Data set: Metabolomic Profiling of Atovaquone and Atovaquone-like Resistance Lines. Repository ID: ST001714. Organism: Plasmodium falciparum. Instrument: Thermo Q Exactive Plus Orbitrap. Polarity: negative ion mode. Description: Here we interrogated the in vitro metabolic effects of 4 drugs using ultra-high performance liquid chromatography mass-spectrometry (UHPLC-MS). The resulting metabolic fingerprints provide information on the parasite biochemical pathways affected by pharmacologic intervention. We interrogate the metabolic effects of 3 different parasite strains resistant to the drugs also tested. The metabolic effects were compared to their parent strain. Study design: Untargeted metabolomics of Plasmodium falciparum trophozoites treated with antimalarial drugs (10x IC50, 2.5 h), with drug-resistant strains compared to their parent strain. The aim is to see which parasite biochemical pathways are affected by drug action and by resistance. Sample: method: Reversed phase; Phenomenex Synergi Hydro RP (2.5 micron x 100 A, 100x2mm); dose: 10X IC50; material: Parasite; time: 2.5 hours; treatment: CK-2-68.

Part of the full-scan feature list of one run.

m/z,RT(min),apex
253.031,8.60,1.2e5
198.976,8.60,1.0e5
160.999,8.61,5.6e5
141.092,8.61,2.2e5
145.087,8.61,1.8e5
157.012,8.61,1.5e5
143.071,8.61,1.2e5
174.947,8.61,9.2e4
118.927,8.61,9.2e4
140.977,8.62,9.5e4
85.029,8.63,1.3e5
237.091,8.65,1.1e5
209.004,8.66,3.6e5
169.048,8.66,3.5e5
160.935,8.66,3.1e5
192.958,8.66,2.8e5
260.976,8.66,2.0e5
161.045,8.66,1.9e5
219.087,8.66,1.4e5
181.072,8.66,1.1e5
202.987,8.67,5.9e5
254.959,8.67,2.2e5
267.046,8.67,2.1e5
155.071,8.67,2.1e5
261.029,8.67,2.0e5
171.103,8.67,1.3e5
267.066,8.72,2.2e5
119.947,8.76,4.9e5
181.947,8.76,4.5e5
174.002,8.76,3.2e5
121.944,8.76,1.8e5
97.965,8.78,2.5e5
237.950,8.79,9.8e4
219.977,8.80,5.9e5
159.965,8.80,3.7e5
243.899,8.80,1.9e5
222.952,8.80,1.6e5
162.914,8.80,1.3e5
326.193,8.81,2.2e5
129.976,8.81,1.9e5
301.981,8.81,1.2e5
225.927,8.81,9.5e4
254.136,8.81,9.2e4
225.994,8.84,2.2e5
371.121,8.85,1.4e5
215.029,8.88,9.5e4
181.027,8.89,6.7e5
88.040,8.91,3.7e5
273.038,8.92,5.2e5
212.054,8.92,2.8e5
344.102,8.92,1.1e5
115.076,8.92,1.0e5
220.996,8.95,1.3e5
117.929,8.96,4.5e5
111.020,8.96,4.0e5
154.928,8.96,2.8e5
250.994,8.96,2.5e5
222.999,8.96,1.8e5
171.139,8.96,1.8e5
127.040,8.96,1.6e5
186.966,8.96,1.5e5
195.099,8.96,1.3e5
118.927,8.96,1.0e5
192.088,8.96,9.9e4
156.925,8.98,9.4e4
196.092,8.99,4.9e5
204.124,8.99,3.9e5
253.030,9.02,9.4e4
211.011,9.03,5.2e5
162.996,9.03,1.3e5
267.046,9.04,2.2e5
99.006,9.04,2.1e5
143.021,9.04,2.0e5
131.944,9.04,1.9e5
94.981,9.04,1.4e5
160.999,9.05,3.8e5
104.043,9.05,2.9e5
300.135,9.08,2.2e5
110.976,9.09,5.4e5
132.923,9.10,1.7e5
121.031,9.10,1.3e5
129.092,9.10,1.2e5
143.032,9.10,9.8e4
85.029,9.11,1.2e5
174.992,9.12,2.2e5
181.009,9.13,2.7e5
157.048,9.14,1.1e5
143.108,9.15,1.5e5
115.040,9.16,6.1e5
157.123,9.16,3.9e5
180.088,9.16,3.5e5
305.023,9.16,3.0e5
113.022,9.16,2.6e5
114.934,9.16,2.2e5
148.061,9.16,2.2e5
260.976,9.16,1.9e5
229.069,9.16,1.8e5
381.009,9.16,1.7e5
159.939,9.16,1.4e5
101.934,9.16,1.3e5
